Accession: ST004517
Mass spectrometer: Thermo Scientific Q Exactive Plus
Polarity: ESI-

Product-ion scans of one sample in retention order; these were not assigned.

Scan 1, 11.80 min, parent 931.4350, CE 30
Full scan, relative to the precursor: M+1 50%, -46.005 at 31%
156.076,90;
204.816,76;
354.111,100;
437.674,92;
651.637,89

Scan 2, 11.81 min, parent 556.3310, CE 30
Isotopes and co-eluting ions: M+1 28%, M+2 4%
61.929,1;
79.957,1;
139.084,1;
556.331,100

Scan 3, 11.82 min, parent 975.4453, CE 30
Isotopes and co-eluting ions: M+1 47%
68.001,100;
121.030,22;
148.004,13;
321.904,16;
507.918,17;
569.330,19;
650.886,23;
968.816,16

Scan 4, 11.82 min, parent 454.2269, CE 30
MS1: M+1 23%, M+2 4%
79.957,1;
106.980,2;
124.007,2;
290.143,28;
406.267,2;
407.277,2;
408.282,35;
409.287,2;
426.294,12;
454.227,100

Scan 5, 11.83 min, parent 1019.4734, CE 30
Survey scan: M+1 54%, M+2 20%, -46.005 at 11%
121.029,77;
136.999,62;
139.036,57;
139.941,69;
139.952,57;
142.021,52;
453.109,76;
500.608,75;
639.031,82;
772.965,100

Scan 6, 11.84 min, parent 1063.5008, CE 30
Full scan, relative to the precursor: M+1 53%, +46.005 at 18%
235.182,60;
296.271,64;
315.727,57;
1063.511,100

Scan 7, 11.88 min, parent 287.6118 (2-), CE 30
68.620,5;
79.957,16;
96.960,4;
97.436,2;
97.442,4;
135.045,8;
215.001,12;
287.612,100;
360.221,26;
361.225,3

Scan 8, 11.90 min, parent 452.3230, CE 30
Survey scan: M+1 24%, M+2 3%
68.002,9;
68.007,4;
309.206,6;
362.291,17;
405.264,4;
406.267,100;
406.320,6;
407.279,52;
425.288,9;
452.326,17

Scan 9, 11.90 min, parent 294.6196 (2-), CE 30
67.821,8;
79.957,33;
96.960,2;
97.437,3;
149.060,9;
165.055,2;
229.017,13;
294.619,100;
360.221,32;
361.223,5

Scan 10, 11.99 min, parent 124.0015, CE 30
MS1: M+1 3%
57.373,75;
59.891,72;
70.605,63;
84.018,100

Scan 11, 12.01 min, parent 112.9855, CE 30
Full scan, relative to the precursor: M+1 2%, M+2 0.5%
74.625,100;
76.300,90;
84.001,93;
97.439,97;
102.400,92

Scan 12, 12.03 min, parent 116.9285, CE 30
68.128,100;
76.516,14;
79.009,17;
97.436,24;
97.442,42;
115.206,16

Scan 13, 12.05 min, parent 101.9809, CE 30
64.576,28;
68.387,100;
75.844,34;
92.070,32;
97.438,70

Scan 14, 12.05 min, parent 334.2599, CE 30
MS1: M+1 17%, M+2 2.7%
68.541,100;
97.441,64;
256.033,36;
293.407,39

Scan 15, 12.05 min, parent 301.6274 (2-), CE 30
79.957,50;
163.076,5;
301.627,100;
360.221,36;
361.224,8;
523.295,3

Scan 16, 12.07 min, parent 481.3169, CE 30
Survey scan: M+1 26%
61.988,36;
96.960,48;
144.943,15;
159.026,12;
349.350,14;
401.233,58;
417.260,15;
481.321,100

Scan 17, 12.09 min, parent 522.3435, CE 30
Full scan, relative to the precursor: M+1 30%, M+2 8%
84.009,100;
522.345,8

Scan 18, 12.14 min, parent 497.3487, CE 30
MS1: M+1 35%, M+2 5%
55.946,5;
68.045,10;
68.049,25;
96.960,100;
240.186,6;
282.088,5;
309.092,6;
439.711,6

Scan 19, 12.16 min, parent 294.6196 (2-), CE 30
67.882,2;
79.957,26;
97.439,1;
149.061,7;
165.056,2;
227.128,4;
229.017,11;
294.619,100;
360.221,29;
361.224,5

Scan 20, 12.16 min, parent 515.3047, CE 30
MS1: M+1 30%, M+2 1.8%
96.960,17;
515.304,100

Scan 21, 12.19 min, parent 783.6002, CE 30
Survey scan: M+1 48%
391.285,100;
392.289,12

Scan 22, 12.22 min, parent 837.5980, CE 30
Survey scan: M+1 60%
93.065,6;
407.280,81;
408.282,14;
429.261,8;
837.597,100

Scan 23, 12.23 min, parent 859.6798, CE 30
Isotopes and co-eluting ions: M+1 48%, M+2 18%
73.029,9;
407.280,100;
408.284,15;
449.326,7;
450.330,15;
451.215,7;
451.331,6;
453.230,7;
859.684,4

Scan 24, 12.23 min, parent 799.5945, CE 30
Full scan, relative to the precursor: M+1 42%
407.280,100;
408.283,14

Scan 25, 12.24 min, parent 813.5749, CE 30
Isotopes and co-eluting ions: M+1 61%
68.028,6;
405.264,100;
406.267,15;
407.280,31;
408.283,5;
813.573,9

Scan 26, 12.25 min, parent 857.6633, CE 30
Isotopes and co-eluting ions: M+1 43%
73.029,38;
407.279,12;
449.327,100;
450.331,14

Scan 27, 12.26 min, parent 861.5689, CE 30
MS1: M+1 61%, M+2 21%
68.002,9;
68.006,21;
96.960,27;
453.231,100;
454.234,18;
772.742,5

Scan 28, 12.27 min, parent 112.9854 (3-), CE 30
70.607,98;
74.240,86;
83.070,92;
97.440,88;
133.871,81;
173.621,91;
179.755,92;
241.672,97;
253.052,100;
279.711,86

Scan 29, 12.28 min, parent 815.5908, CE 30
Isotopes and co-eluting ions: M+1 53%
407.279,100;
408.283,14;
815.590,5

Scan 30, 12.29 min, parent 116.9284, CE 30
68.239,100;
68.243,52;
71.890,24;
97.440,76

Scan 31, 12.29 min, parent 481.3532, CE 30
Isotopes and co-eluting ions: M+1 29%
54.948,9;
61.989,12;
74.924,8;
78.959,11;
96.960,34;
152.995,16;
236.233,9;
279.906,9;
481.354,100

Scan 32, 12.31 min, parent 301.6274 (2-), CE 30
67.822,4;
76.022,4;
79.957,55;
80.965,2;
163.076,3;
243.033,3;
301.627,100;
360.221,42;
361.224,6;
523.295,3

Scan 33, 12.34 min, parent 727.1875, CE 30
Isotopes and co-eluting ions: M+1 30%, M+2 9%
56.803,15;
67.808,100;
67.996,13;
97.438,53;
97.443,23;
174.302,14;
224.378,15;
254.526,16;
304.584,13;
353.147,13

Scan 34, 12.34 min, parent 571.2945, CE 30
61.988,14;
79.957,37;
121.030,36;
187.001,18;
353.064,20;
457.090,42;
483.070,21;
491.338,33;
545.107,21;
571.290,100

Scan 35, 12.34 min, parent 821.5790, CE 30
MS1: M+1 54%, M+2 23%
61.988,52;
68.033,32;
68.037,100;
70.015,20;
141.103,17;
163.076,18;
407.282,38;
772.891,22;
785.893,21;
821.580,59

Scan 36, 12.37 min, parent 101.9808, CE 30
63.687,92;
70.605,100

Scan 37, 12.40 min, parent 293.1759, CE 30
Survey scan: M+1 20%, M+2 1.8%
71.014,9;
79.957,4;
220.147,41;
221.154,100;
222.158,5;
236.105,95;
237.109,5;
293.178,61

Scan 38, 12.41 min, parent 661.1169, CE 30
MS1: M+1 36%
61.988,7;
121.029,100;
123.872,5;
165.020,7;
209.045,47;
257.282,5;
571.088,8;
593.129,49;
594.130,9

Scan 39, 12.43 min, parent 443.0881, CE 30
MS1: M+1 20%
219.043,29;
243.026,100;
263.032,85;
283.039,62;
303.045,66;
323.051,88;
343.057,55;
363.063,35;
383.070,33;
443.088,67

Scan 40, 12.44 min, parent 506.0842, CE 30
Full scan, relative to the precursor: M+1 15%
61.988,100;
163.076,5;
443.088,20

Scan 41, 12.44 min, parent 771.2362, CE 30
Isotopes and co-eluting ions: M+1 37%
199.225,66;
200.962,72;
536.739,100;
547.408,77

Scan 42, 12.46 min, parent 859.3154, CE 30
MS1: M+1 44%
222.834,89;
238.009,75;
460.151,87;
463.279,100;
636.789,86;
848.507,95

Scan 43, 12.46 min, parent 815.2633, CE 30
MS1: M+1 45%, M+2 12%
59.790,73;
64.241,76;
70.608,100;
97.395,73;
102.420,78;
187.688,74;
266.851,75;
319.690,78;
743.368,92

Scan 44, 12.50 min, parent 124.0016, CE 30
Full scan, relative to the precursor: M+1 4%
52.855,87;
59.944,100;
63.765,82;
70.609,97;
71.290,88;
73.143,91;
97.218,85

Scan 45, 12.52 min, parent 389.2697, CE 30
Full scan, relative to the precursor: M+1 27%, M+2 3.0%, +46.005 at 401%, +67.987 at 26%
389.165,1;
389.186,1;
389.269,100;
389.374,1

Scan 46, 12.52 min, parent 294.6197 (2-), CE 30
79.957,25;
126.747,2;
149.061,7;
221.150,4;
222.158,7;
229.017,8;
237.108,5;
294.619,100;
360.221,26;
361.225,7

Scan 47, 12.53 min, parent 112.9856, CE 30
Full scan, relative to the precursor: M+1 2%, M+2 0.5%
68.418,100;
81.829,26;
97.436,30;
97.442,52

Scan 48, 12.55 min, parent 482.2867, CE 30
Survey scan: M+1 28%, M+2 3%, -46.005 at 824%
61.988,100;
67.949,35;
96.960,16;
103.987,4;
127.980,6;
255.233,14;
353.057,5

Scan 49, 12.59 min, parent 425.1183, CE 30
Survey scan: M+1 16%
74.054,28;
284.840,28;
342.004,39;
360.405,33;
425.119,100

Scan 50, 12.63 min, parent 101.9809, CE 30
59.903,100;
97.903,93

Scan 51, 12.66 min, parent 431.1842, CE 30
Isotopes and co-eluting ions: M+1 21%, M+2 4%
67.978,39;
67.982,22;
84.010,11;
85.945,10;
172.787,9;
301.171,10;
355.168,38;
385.178,41;
431.185,100

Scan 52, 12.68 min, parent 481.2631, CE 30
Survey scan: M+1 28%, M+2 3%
96.960,9;
103.040,2;
152.995,1;
205.250,1;
216.081,1;
237.017,1;
341.064,1;
357.092,1;
381.075,2;
481.262,100

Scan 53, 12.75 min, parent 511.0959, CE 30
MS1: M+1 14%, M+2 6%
52.021,7;
61.988,23;
67.956,53;
78.959,8;
96.960,30;
137.863,7;
152.996,20;
283.264,100;
304.146,7;
511.096,11

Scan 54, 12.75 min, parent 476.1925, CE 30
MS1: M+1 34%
50.034,21;
61.988,100;
78.959,98;
150.953,20;
152.996,38;
163.076,71;
171.006,53;
335.400,25

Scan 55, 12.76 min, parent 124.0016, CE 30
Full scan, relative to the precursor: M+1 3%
58.049,100;
60.162,80;
62.108,84;
62.867,82;
64.437,88;
96.724,98;
117.834,97

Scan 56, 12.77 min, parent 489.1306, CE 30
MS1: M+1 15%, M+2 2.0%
61.988,21;
128.997,16;
215.227,18;
223.978,16;
276.993,19;
347.095,18;
358.334,19;
489.132,100

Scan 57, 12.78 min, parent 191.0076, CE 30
56.996,5;
58.959,5;
87.925,7;
102.949,100;
146.938,30

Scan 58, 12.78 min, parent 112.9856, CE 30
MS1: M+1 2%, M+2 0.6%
55.821,17;
63.813,18;
64.142,21;
64.776,19;
68.054,100;
82.171,17

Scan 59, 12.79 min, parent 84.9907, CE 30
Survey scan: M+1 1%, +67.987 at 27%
55.254,92;
77.519,91;
80.380,100;
81.195,94;
82.773,98

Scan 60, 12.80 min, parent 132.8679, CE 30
60.611,99;
64.286,100;
107.458,95

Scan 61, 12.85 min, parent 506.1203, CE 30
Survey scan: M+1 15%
61.988,100;
67.897,20;
241.218,7

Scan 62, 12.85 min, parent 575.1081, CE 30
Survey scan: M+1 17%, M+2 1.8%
55.023,24;
103.912,22;
329.040,43;
364.265,27;
409.064,27;
429.069,68;
575.107,100

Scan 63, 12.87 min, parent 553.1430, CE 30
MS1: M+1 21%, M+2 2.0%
77.090,10;
96.960,18;
329.058,19;
387.100,41;
407.104,17;
553.143,100

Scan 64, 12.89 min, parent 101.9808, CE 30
60.875,23;
67.915,96;
67.919,100;
88.562,26;
92.926,29;
97.437,86;
97.444,45

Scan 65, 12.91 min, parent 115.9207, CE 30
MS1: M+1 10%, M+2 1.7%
68.565,70;
70.610,100;
74.994,96;
88.179,83;
97.439,92

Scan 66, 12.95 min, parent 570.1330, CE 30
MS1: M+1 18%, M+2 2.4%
61.988,100;
67.804,6;
97.439,5

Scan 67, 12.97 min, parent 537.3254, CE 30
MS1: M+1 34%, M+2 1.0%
96.960,1;
119.084,1;
167.841,1;
264.245,1;
315.689,1;
326.102,1;
355.191,1;
373.879,1;
468.154,1;
537.325,100

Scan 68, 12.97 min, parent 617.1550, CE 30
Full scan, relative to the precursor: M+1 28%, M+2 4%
61.988,9;
174.799,11;
283.930,13;
373.063,17;
431.105,38;
451.113,39;
617.153,100

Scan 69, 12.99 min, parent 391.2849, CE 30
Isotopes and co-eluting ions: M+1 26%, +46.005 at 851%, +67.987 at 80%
373.275,1;
391.285,100

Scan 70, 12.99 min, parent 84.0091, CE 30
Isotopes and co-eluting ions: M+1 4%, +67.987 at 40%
70.607,97;
77.335,100

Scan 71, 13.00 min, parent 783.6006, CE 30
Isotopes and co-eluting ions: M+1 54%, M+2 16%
391.285,100;
392.288,12;
409.295,8;
783.600,9

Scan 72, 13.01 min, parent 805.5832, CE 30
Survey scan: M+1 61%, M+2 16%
391.285,61;
391.335,3;
392.289,8;
409.296,4;
413.268,4;
805.581,100

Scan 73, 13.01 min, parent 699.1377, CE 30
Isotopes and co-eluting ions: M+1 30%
375.060,14;
379.040,19;
399.045,21;
419.052,19;
439.058,14;
459.062,19;
479.070,22;
499.077,23;
519.082,15;
699.138,100

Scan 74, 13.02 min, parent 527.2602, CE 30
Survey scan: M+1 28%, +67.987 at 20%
51.032,6;
79.957,12;
84.009,4;
112.985,26;
229.018,9;
280.707,4;
391.285,42;
459.273,100;
460.277,8

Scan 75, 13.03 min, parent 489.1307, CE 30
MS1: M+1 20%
71.942,66;
96.926,62;
96.970,64;
183.078,100;
186.902,64

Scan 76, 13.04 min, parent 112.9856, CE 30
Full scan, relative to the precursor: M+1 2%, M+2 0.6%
67.130,87;
68.487,100;
73.627,82;
73.632,85;
74.605,86;
78.372,85;
81.112,84;
90.375,95

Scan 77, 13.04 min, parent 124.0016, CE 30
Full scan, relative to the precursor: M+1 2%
53.173,84;
55.279,87;
56.669,80;
59.422,77;
68.094,93;
89.238,90;
112.481,100

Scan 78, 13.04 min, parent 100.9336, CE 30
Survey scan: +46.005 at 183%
61.769,17;
61.884,20;
63.175,20;
65.187,20;
67.967,56;
67.971,100;
88.064,24;
97.438,64;
97.444,24

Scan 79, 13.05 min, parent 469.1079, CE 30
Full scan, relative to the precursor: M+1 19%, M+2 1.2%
55.047,27;
57.035,26;
115.040,30;
159.989,29;
241.218,100

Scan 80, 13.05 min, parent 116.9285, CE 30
67.315,98;
69.935,96;
70.446,100;
79.844,99

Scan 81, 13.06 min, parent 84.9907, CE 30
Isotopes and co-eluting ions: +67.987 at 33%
52.614,96;
58.198,100;
65.308,91;
72.800,97

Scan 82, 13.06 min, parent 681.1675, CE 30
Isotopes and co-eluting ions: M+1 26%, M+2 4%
67.889,100;
199.907,14;
259.895,16;
435.090,14;
466.452,16;
475.113,33;
495.118,29;
515.127,21;
652.424,16;
681.169,88

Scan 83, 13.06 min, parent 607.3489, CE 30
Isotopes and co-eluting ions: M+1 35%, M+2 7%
61.988,32;
84.009,47;
124.952,37;
154.124,35;
539.343,38;
607.352,100

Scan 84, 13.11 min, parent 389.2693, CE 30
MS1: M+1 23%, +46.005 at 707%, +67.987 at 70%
67.997,1;
389.269,100

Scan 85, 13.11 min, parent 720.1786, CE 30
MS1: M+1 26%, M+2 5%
70.981,4;
84.009,100;
125.015,4;
384.655,4;
394.907,4;
415.096,6;
495.119,17;
515.124,18;
522.197,5

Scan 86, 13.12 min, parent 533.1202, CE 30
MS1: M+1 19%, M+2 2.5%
84.897,27;
103.040,28;
108.000,25;
263.029,41;
334.971,29;
387.084,41;
407.089,100;
427.096,39;
533.116,45

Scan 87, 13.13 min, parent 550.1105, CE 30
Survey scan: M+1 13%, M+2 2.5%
61.988,100

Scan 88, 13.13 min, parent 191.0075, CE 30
56.996,6;
58.959,5;
87.925,7;
102.949,100;
146.938,27

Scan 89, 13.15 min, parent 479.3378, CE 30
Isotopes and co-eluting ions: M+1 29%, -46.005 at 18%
96.960,78;
260.234,9;
265.148,18;
432.040,9;
433.332,100;
434.336,11;
479.333,80

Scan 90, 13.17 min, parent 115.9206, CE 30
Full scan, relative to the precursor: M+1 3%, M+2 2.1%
52.155,16;
54.107,16;
68.012,28;
68.016,100;
94.906,17;
97.436,40;
97.443,35

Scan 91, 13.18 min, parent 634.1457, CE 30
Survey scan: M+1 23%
61.988,100;
549.288,13

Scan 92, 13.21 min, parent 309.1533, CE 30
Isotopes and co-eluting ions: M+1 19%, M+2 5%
148.053,84;
179.017,10;
180.043,100;
309.153,27

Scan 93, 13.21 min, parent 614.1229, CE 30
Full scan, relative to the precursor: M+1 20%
61.988,100;
68.333,15;
97.437,6

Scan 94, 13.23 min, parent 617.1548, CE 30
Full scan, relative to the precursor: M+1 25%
280.316,15;
503.244,28;
549.258,16;
617.150,100

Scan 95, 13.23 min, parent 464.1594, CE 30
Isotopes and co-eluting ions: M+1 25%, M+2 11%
84.009,100;
96.960,81;
149.061,10;
267.234,13;
337.152,7;
361.134,14

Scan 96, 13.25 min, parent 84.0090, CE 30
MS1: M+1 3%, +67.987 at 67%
52.200,14;
60.415,17;
68.092,100;
74.501,16

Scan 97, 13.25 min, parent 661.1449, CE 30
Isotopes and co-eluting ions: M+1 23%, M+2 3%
103.040,17;
289.029,14;
331.038,19;
351.044,13;
415.080,11;
475.098,18;
495.102,53;
515.109,100;
535.116,53;
661.144,49

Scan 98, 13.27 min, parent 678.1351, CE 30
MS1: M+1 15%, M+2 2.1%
61.988,100;
78.959,12;
140.012,13

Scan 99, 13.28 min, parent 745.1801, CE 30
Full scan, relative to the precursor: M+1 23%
68.005,13;
68.008,27;
68.011,13;
78.959,14;
255.232,49;
279.234,59;
399.076,10;
459.096,11;
579.136,21;
745.178,100

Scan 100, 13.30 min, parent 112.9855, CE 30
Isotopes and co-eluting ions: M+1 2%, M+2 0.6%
54.953,20;
68.053,19;
97.438,100;
106.479,22

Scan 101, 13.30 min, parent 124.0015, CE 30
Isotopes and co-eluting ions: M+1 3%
52.574,18;
52.912,15;
54.957,16;
72.767,18;
74.198,18;
92.213,17;
97.441,100;
113.669,17

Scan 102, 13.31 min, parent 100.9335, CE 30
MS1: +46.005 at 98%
60.237,67;
70.609,100;
70.613,82;
77.573,63

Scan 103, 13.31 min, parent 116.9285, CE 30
53.812,72;
57.460,79;
70.446,100;
70.787,84;
84.365,73;
93.545,78;
106.952,75;
107.496,85

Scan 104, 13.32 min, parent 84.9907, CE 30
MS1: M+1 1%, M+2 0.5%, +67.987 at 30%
50.083,41;
52.505,43;
55.369,43;
68.727,100

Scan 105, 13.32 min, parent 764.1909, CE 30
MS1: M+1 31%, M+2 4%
56.960,4;
61.988,7;
67.897,33;
84.009,100;
138.171,4;
164.081,4;
206.067,5;
358.168,5;
559.113,9;
579.120,7

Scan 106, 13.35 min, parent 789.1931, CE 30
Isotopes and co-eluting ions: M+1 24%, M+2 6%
103.040,34;
151.937,25;
583.113,31;
623.129,68;
643.126,45;
772.885,33;
789.189,100

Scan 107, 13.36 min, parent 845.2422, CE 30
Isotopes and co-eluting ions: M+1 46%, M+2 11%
149.855,76;
177.230,92;
177.850,98;
317.263,98;
340.346,96;
468.087,83;
469.057,81;
596.308,91;
767.881,80;
817.353,100

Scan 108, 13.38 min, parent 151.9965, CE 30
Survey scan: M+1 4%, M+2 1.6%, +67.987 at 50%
67.344,38;
80.247,43;
84.990,100;
111.668,42;
126.747,37

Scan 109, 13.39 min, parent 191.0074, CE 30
56.996,10;
58.959,4;
61.988,4;
87.925,7;
102.949,100;
146.939,31

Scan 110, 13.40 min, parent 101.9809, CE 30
54.204,73;
62.928,73;
66.363,79;
66.791,84;
68.374,86;
68.415,82;
76.213,76;
81.983,88;
97.051,92;
98.516,100

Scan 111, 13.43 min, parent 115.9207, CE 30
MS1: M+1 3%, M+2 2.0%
58.466,95;
61.204,94;
66.374,100;
70.561,87;
94.029,97

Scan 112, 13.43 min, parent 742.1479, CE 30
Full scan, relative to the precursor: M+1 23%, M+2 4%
61.988,100

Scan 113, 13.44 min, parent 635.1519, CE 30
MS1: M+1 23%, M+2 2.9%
84.992,84;
104.900,100;
184.871,86;
292.047,95;
509.392,99;
521.933,94

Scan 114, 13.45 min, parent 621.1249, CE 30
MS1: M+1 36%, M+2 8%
69.018,82;
115.992,100;
160.822,81;
482.515,94

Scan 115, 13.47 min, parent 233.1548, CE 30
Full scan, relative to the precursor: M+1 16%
233.106,1;
233.116,1;
233.154,100;
233.203,1

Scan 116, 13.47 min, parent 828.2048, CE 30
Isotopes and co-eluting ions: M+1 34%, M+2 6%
84.009,100;
623.122,7;
643.132,5

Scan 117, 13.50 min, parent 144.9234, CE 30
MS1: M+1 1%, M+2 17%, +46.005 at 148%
59.067,5;
83.875,5;
100.933,8;
115.920,100;
116.920,9

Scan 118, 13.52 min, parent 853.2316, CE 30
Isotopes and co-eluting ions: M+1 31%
86.061,36;
117.016,33;
143.910,39;
340.018,37;
488.467,45;
687.140,66;
738.603,48;
772.899,69;
853.229,100
